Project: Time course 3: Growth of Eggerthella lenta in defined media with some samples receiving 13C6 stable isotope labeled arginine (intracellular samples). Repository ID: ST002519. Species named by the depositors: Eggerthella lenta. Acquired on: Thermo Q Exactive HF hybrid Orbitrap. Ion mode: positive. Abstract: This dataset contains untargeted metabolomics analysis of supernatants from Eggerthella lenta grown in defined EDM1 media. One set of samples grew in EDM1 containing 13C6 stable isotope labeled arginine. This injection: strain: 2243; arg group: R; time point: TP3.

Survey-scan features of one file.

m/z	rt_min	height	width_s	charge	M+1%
192.0244	8.70	3.1e5	3	-	-
198.1769	8.70	2.2e5	9	-	-
243.0062	8.70	1.4e5	3	-	-
255.1711	8.70	7.9e4	5	-	-
217.0980	8.70	6.8e4	65	-	-
349.0334	8.71	2.7e5	3	-	-
181.1392	8.71	2.7e5	5	-	-
371.0154	8.71	2.0e5	3	-	-
197.1681	8.71	9.2e4	18	-	-
213.9743	8.71	4.9e4	19	-	-
95.0492	8.72	2.6e5	10	-	-
113.0709	8.72	2.4e5	2	-	-
213.9677	8.72	4.1e4	9	-	-
60.0446	8.73	3.6e5	15	-	-
114.0915	8.73	3.3e5	31	-	-
74.0601	8.73	1.3e5	9	-	-
253.1545	8.73	1.0e5	7	-	-
159.0268	8.73	5.1e4	5	-	-
214.1188	8.74	1.3e5	6	-	-
214.1121	8.75	2.1e5	5	-	-
175.4491	8.75	1.7e5	4	-	-
215.1050	8.75	1.1e5	9	-	-
128.1072	8.75	6.9e4	7	-	-
233.1221	8.75	6.5e4	75	-	-
200.0898	8.75	4.8e4	7	-	-
103.0543	8.75	4.1e4	19	-	-
156.0771	8.75	3.8e4	4	-	-
159.6430	8.76	7.8e4	4	-	-
119.0857	8.76	6.8e4	20	-	-
140.9970	8.76	5.0e4	3	-	-
130.0977	8.77	6.5e5	4	-	-
141.0660	8.77	3.7e5	4	-	-
86.0601	8.77	3.5e5	6	-	-
182.1234	8.77	2.5e5	7	-	-
175.4457	8.77	2.2e5	3	-	-
176.7613	8.77	2.1e5	4	-	-
87.7982	8.77	1.4e5	5	-	-
131.0817	8.77	1.3e5	3	-	-
87.7999	8.77	1.1e5	5	-	-
165.0970	8.77	1.0e5	4	-	-
170.0965	8.77	9.7e4	83	-	-
142.0500	8.77	9.3e4	4	-	-
579.2063	8.77	7.1e4	6	-	-
601.1885	8.77	4.1e4	5	-	-
98.0601	8.78	1.5e5	5	-	-
176.7650	8.78	1.5e5	5	-	-
580.2141	8.78	1.4e5	6	1	38
97.0761	8.78	1.4e5	7	-	-
74.0239	8.78	6.6e4	5	-	-
102.0791	8.78	6.2e4	4	-	-
96.0445	8.79	1.1e5	9	-	-
404.1103	8.79	8.0e4	8	-	-
176.0620	8.80	3.9e5	6	-	-
405.1183	8.80	2.5e5	8	-	-
159.0266	8.80	5.2e4	5	-	-
176.1474	8.81	3.0e5	2	-	-
395.1630	8.81	7.0e4	9	-	-
95.0605	8.81	6.4e4	4	-	-
192.1020	8.81	6.0e4	34	-	-
216.0574	8.81	5.6e4	8	-	-
628.3845	8.81	3.8e4	7	-	-
134.1176	8.82	4.5e4	33	-	-
427.1004	8.82	4.5e4	5	-	-
214.1123	8.83	1.8e5	6	-	-
199.0824	8.83	8.9e4	9	-	-
131.1293	8.83	7.8e4	3	-	-
215.0624	8.83	5.7e4	8	-	-
175.1192	8.83	4.6e4	10	-	-
203.1397	8.84	1.2e5	4	-	-
275.0204	8.84	5.9e4	13	-	-
170.1290	8.84	4.5e4	14	-	-
196.1794	8.86	2.0e5	10	-	-
100.1122	8.86	1.6e5	29	-	-
271.0492	8.86	1.6e5	10	-	-
230.0224	8.86	8.2e4	7	-	-
223.9882	8.86	7.5e4	36	-	-
198.1958	8.86	6.6e4	3	-	-
91.0543	8.86	5.3e4	16	-	-
95.0492	8.87	2.6e5	4	-	-
196.1798	8.87	1.9e5	18	-	-
540.2020	8.87	1.7e5	5	1	27
231.1302	8.87	7.5e4	6	-	-
170.0274	8.87	7.2e4	44	-	-
215.0351	8.87	4.1e4	10	-	-
381.0800	8.88	4.7e4	4	-	-
163.0603	8.88	4.5e4	3	-	-
183.9890	8.88	3.7e4	20	-	-
343.1242	8.89	1.6e5	4	-	-
360.1503	8.89	1.5e5	4	-	-
325.1134	8.89	7.0e4	6	-	-
200.0745	8.89	5.1e4	11	-	-
213.8676	8.89	4.8e4	6	-	-
214.1500	8.90	2.2e5	7	-	-
198.1814	8.90	1.3e5	3	-	-
122.0813	8.90	1.1e5	16	-	-
216.0809	8.90	9.1e4	3	-	-
388.1820	8.90	4.5e4	4	-	-
203.1501	8.91	1.2e5	5	-	-
78.0422	8.91	4.6e4	13	-	-
214.0673	8.93	2.8e5	4	-	-
220.0667	8.93	1.8e5	12	-	-
228.1967	8.93	1.5e5	38	-	-
196.1512	8.93	6.2e4	9	-	-
228.2319	8.93	4.1e4	22	-	-
215.1508	8.93	4.1e4	23	-	-
158.0197	8.93	3.9e4	3	-	-
250.1777	8.93	3.8e4	8	-	-
87.0918	8.94	2.8e5	5	-	-
70.0653	8.94	2.8e5	6	-	-
198.1769	8.94	2.5e5	18	-	-
88.0758	8.94	1.9e5	8	-	-
197.1680	8.94	9.8e4	15	-	-
298.0101	8.94	7.7e4	9	-	-
138.9955	8.94	4.9e4	20	-	-
214.1372	8.94	4.6e4	12	-	-
60.0446	8.94	3.5e5	5	-	-
198.1742	8.94	6.1e4	6	-	-
209.0923	8.94	4.2e4	20	-	-
304.8938	8.94	4.2e4	13	-	-
90.9767	8.94	4.0e4	20	-	-
199.9754	8.94	3.9e4	18	-	-
213.2125	8.96	1.5e5	13	-	-
196.1867	8.96	5.3e4	5	-	-
214.0404	8.96	5.2e4	13	-	-
214.0295	8.97	2.7e5	10	-	-
90.0551	8.98	4.8e5	13	-	-
120.1035	8.98	3.5e5	21	-	-
87.0918	8.98	2.5e5	4	-	-
214.1122	8.98	2.0e5	8	-	-
218.1535	8.98	6.7e4	29	-	-
132.1045	8.98	6.2e4	31	-	-
233.1220	8.98	6.2e4	25	-	-
214.2108	8.98	5.3e4	3	-	-
162.9073	8.98	3.9e4	14	-	-
214.9774	8.99	7.8e4	8	-	-
64.0159	8.99	7.3e4	20	-	-
196.1526	8.99	6.1e4	9	-	-
180.9897	8.99	4.2e4	32	-	-
196.1561	9.00	9.7e4	12	-	-
119.0855	9.00	6.8e4	7	-	-
215.0776	9.00	5.2e4	10	-	-
70.0653	9.01	2.5e5	3	-	-
216.0809	9.01	9.9e4	9	-	-
128.0820	9.01	4.2e4	29	-	-
113.9638	9.02	1.0e5	28	-	-
494.8128	9.02	6.6e4	23	-	-
159.0265	9.02	5.0e4	16	-	-
250.1776	9.02	4.3e4	4	-	-
196.1657	9.03	2.6e5	6	-	-
196.1615	9.03	2.3e5	16	1	11
88.0758	9.03	1.7e5	3	-	-
158.0193	9.03	5.2e4	17	-	-
196.1794	9.04	1.9e5	27	-	-
214.1436	9.04	1.4e5	6	-	-
198.1958	9.04	6.7e4	8	-	-
200.0743	9.04	4.6e4	8	-	-
107.9668	9.04	4.0e4	15	-	-
325.0435	9.05	2.0e5	5	-	-
347.0258	9.05	7.3e4	3	-	-
216.1461	9.06	1.1e5	3	-	-
200.1916	9.06	8.7e4	38	-	-
106.0498	9.06	6.4e4	3	-	-
157.0837	9.06	5.6e4	20	-	-
139.9634	9.06	4.9e4	19	-	-
61.0399	9.10	1.2e5	42	-	-
141.9588	9.10	6.1e5	86	-	-
90.0551	9.10	4.8e5	9	-	-
70.0653	9.10	2.2e5	10	-	-
87.0918	9.10	2.0e5	5	-	-
214.1290	9.10	5.9e4	5	-	-
182.1905	9.10	4.6e4	35	-	-
303.8842	9.10	4.1e4	15	-	-
88.0757	9.12	1.8e5	8	-	-
197.1679	9.12	8.4e4	23	-	-
200.0740	9.12	4.7e4	10	-	-
374.0454	9.13	3.4e5	5	1	19
214.0528	9.13	9.4e4	20	-	-
396.0277	9.13	4.8e4	3	-	-
214.0674	9.14	2.3e5	5	-	-
189.1349	9.14	1.6e5	3	-	-
119.0855	9.14	5.8e4	5	-	-
405.9830	9.14	5.7e4	4	-	-
584.3581	9.14	5.5e4	35	-	-
159.0266	9.14	4.9e4	9	-	-
214.0638	9.15	1.4e5	17	-	-
214.2041	9.15	5.6e4	14	-	-
158.9615	9.15	4.1e4	20	-	-
188.1397	9.16	8.8e4	4	-	-
196.1836	9.16	8.1e4	26	-	-
138.9955	9.16	5.5e4	5	-	-
214.3118	9.16	4.8e4	14	-	-
95.0492	9.17	3.1e5	10	-	-
114.0663	9.17	1.3e5	20	-	-
215.1034	9.17	1.1e5	15	-	-
214.1363	9.17	5.2e4	7	-	-
214.1324	9.17	5.2e4	8	-	-
89.1074	9.18	9.2e4	3	-	-
164.9300	9.18	4.7e4	3	-	-
140.9618	9.18	4.4e4	17	-	-
127.0979	9.18	4.1e4	3	-	-
60.0446	9.19	3.8e5	8	-	-
142.9482	9.19	2.1e5	5	-	-
215.1046	9.19	1.3e5	21	-	-
193.9297	9.19	1.3e5	6	-	-
198.1966	9.19	8.0e4	6	-	-
220.8915	9.19	7.1e4	3	-	-
231.1299	9.19	6.9e4	23	-	-
291.9068	9.20	1.8e5	13	-	-
370.8399	9.20	7.8e4	3	-	-
234.9562	9.20	7.5e4	13	-	-
214.9773	9.21	8.8e4	7	-	-
134.0449	9.21	8.4e4	8	-	-
445.8264	9.21	5.6e4	3	-	-
135.1017	9.21	4.0e4	15	-	-
87.0918	9.23	2.1e5	7	-	-
214.0280	9.23	1.9e5	4	-	-
214.1189	9.23	1.5e5	14	-	-
196.2181	9.23	5.3e4	6	-	-
213.9771	9.23	3.8e4	5	-	-
174.1238	9.24	3.8e5	4	1	7
214.1256	9.24	8.6e4	11	-	-
154.0171	9.24	6.2e4	4	-	-
584.8594	9.24	4.0e4	7	-	-
146.9805	9.25	2.2e5	15	-	-
150.0584	9.25	1.7e5	14	-	-
231.1030	9.25	7.4e4	37	-	-
159.0266	9.25	4.8e4	9	-	-
95.0492	9.26	3.0e5	5	1	10
198.1769	9.26	2.5e5	4	-	-
196.9609	9.26	2.1e5	6	-	-
102.1278	9.26	1.8e5	15	-	-
120.9662	9.26	1.0e5	8	-	-
119.0856	9.26	7.3e4	11	-	-
215.0773	9.26	5.3e4	6	-	-
214.1449	9.27	3.5e5	5	-	-
214.0602	9.27	1.5e5	9	-	-
210.0593	9.27	1.2e5	102	-	-
196.1560	9.27	1.1e5	11	-	-
389.8843	9.27	5.8e4	12	-	-
300.8581	9.27	5.8e4	10	-	-
78.0422	9.27	5.3e4	10	-	-
200.0745	9.27	5.0e4	11	-	-
218.0912	9.27	4.9e4	35	-	-
540.3317	9.27	4.8e4	12	-	-
416.8612	9.27	4.4e4	6	-	-
218.9438	9.27	4.4e4	8	-	-
196.1449	9.27	3.8e4	8	-	-
214.0703	9.28	3.6e5	21	-	-
278.8764	9.28	1.5e5	6	-	-
562.3445	9.28	4.9e4	10	-	-
88.0758	9.30	1.6e5	5	-	-
198.1959	9.30	7.3e4	5	-	-
196.1192	9.30	6.5e4	15	-	-
220.1704	9.30	5.3e4	37	-	-
158.0367	9.30	4.9e4	6	-	-
115.0867	9.31	5.9e5	6	-	-
446.8348	9.31	1.7e5	12	-	-
215.1052	9.31	1.1e5	7	-	-
419.3161	9.31	9.0e4	41	1	40
196.1523	9.31	6.9e4	12	-	-
228.2324	9.31	4.1e4	15	-	-
95.0492	9.32	3.3e5	5	-	-
214.0671	9.32	2.5e5	3	-	-
198.1768	9.32	2.4e5	5	-	-
196.1804	9.32	1.9e5	20	-	-
111.0918	9.32	1.7e5	13	-	-
214.0497	9.32	1.1e5	4	-	-
448.8356	9.32	7.1e4	12	-	-
313.1437	9.32	7.1e4	45	-	-
106.0499	9.32	6.2e4	15	-	-
158.0347	9.32	5.9e4	8	-	-
167.1543	9.32	5.1e4	7	-	-
338.9026	9.32	4.9e4	10	-	-
468.8172	9.32	4.9e4	12	-	-
146.0271	9.32	4.7e4	13	-	-
133.0318	9.32	4.2e4	34	-	-
546.8127	9.32	3.8e4	11	-	-
250.8805	9.32	3.7e4	6	-	-
90.0551	9.33	4.7e5	10	-	-
348.8576	9.33	3.0e5	12	-	-
70.0653	9.33	2.1e5	10	-	-
142.0040	9.33	2.0e5	100	-	-
88.0757	9.33	1.7e5	4	-	-
61.0399	9.33	1.4e5	32	-	-
234.1153	9.33	7.3e4	38	-	-
214.1320	9.35	6.0e4	3	-	-
196.2191	9.35	5.9e4	6	-	-
110.0714	9.36	5.5e5	3	-	-
196.1615	9.36	2.8e5	5	-	-
214.1156	9.36	1.7e5	11	-	-
333.1884	9.36	1.5e5	3	-	-
214.1479	9.37	3.4e5	16	-	-
178.0588	9.37	1.4e5	4	-	-
108.0557	9.37	9.3e4	5	-	-
124.0506	9.37	7.7e4	4	-	-
214.2107	9.37	5.1e4	5	-	-
196.1896	9.37	4.0e4	14	-	-
60.0446	9.38	4.0e5	20	-	-
214.1122	9.38	2.3e5	14	-	-
102.1278	9.38	1.8e5	5	-	-
405.9505	9.38	4.8e4	3	-	-
173.1284	9.38	4.6e4	3	-	-
215.0336	9.38	3.7e4	3	-	-
144.9823	9.40	4.5e5	16	-	-
197.1684	9.40	9.5e4	16	-	-
90.0550	9.41	5.4e5	18	-	-
88.0758	9.41	2.1e5	29	-	-
157.0742	9.41	1.5e5	2	-	-
106.0864	9.41	9.1e4	3	-	-
95.0604	9.41	5.9e4	13	-	-
214.0311	9.42	3.2e5	10	-	-
86.0601	9.42	1.7e5	20	-	-
180.1357	9.42	1.4e5	5	-	-
217.0979	9.42	8.5e4	8	-	-
175.1046	9.42	6.1e5	6	-	-
60.0562	9.42	1.4e5	4	-	-
70.0653	9.43	6.3e5	3	1	7
214.1499	9.43	2.5e5	3	-	-
175.7755	9.43	1.7e5	6	-	-
74.0982	9.43	5.7e4	21	-	-
355.2512	9.44	1.4e5	3	-	-
131.1292	9.44	1.1e5	4	-	-
523.3429	9.45	4.4e5	3	1	15
197.1005	9.45	4.1e5	8	-	-
175.7717	9.45	3.8e5	5	-	-
174.4698	9.45	3.5e5	5	-	-
85.0761	9.45	2.0e5	7	-	-
114.1026	9.45	2.0e5	4	-	-
73.0637	9.45	1.6e5	3	-	-
60.0559	9.45	1.4e5	7	-	-
87.3064	9.45	8.6e4	3	-	-
87.3078	9.45	7.1e4	2	-	-
118.0688	9.45	5.6e4	9	-	-
159.1210	9.45	5.6e4	25	-	-
106.0499	9.45	5.4e4	10	-	-
214.1054	9.46	5.1e5	71	-	-
157.1087	9.46	3.1e5	5	-	-
214.1168	9.46	2.1e5	4	-	-
142.0040	9.46	1.9e5	4	-	-
621.3192	9.46	1.4e5	5	-	-
145.1701	9.46	7.6e4	12	-	-
159.0266	9.46	6.5e4	20	-	-
78.0422	9.47	8.6e4	7	-	-
175.0741	9.48	4.5e5	6	-	-
112.0870	9.48	3.4e5	7	-	-
214.1444	9.48	2.7e5	7	-	-
447.2079	9.48	1.6e5	6	-	-
174.4659	9.48	1.1e5	4	-	-
84.0808	9.49	1.2e5	14	-	-
90.0914	9.49	3.7e4	5	-	-
219.0482	9.50	6.7e4	5	-	-
327.0154	9.50	6.4e4	2	-	-
129.1137	9.51	1.6e5	6	-	-
175.0800	9.51	1.2e5	4	-	-
214.0570	9.51	8.8e4	5	-	-
197.1679	9.51	7.4e4	8	-	-
193.9298	9.51	6.5e4	3	-	-
73.0761	9.51	4.1e4	18	-	-
110.0714	9.52	6.2e5	4	1	6
120.0809	9.52	2.9e5	12	-	-
295.0781	9.52	1.4e5	5	-	-
127.0979	9.52	1.0e5	6	-	-
125.0711	9.52	1.0e5	163	-	-
176.1036	9.54	2.4e5	3	-	-
169.0947	9.54	2.4e5	4	-	-
129.1023	9.54	2.2e5	4	-	-
159.0764	9.54	6.8e4	4	-	-
150.1127	9.54	6.5e4	24	-	-
139.0502	9.54	6.3e4	5	-	-
196.2207	9.54	6.0e4	4	-	-
116.1071	9.54	4.3e4	4	-	-
343.2119	9.54	4.0e4	3	-	-
120.1035	9.55	4.3e5	26	-	-
214.0704	9.55	3.5e5	15	-	-
214.1122	9.55	2.3e5	6	-	-
196.1803	9.55	1.7e5	8	-	-
196.1836	9.55	7.1e4	6	-	-
214.1376	9.56	9.1e4	5	-	-
562.3442	9.56	6.8e4	13	-	-
74.0786	9.56	6.2e4	8	-	-
214.0450	9.56	6.0e4	5	-	-
127.0867	9.56	5.2e4	7	-	-
139.9632	9.56	4.3e4	2	-	-
121.0875	9.57	4.5e5	5	-	-
233.0222	9.58	8.2e4	9	-	-
106.0497	9.58	4.3e4	2	-	-
97.0761	9.58	6.2e5	5	1	6
117.0678	9.58	3.3e5	4	-	-
95.0492	9.58	3.2e5	14	-	-
98.0602	9.58	1.8e5	7	-	-
417.0837	9.58	1.5e5	5	-	-
214.0638	9.58	1.5e5	7	-	-
385.1461	9.58	1.5e5	5	-	-
132.6667	9.58	1.4e5	3	-	-
133.5298	9.58	1.4e5	3	-	-
483.1233	9.58	1.2e5	7	-	-
116.4227	9.58	1.1e5	3	-	-
115.7202	9.58	1.0e5	3	-	-
319.1064	9.58	7.0e4	5	-	-
98.0714	9.58	6.0e4	23	-	-
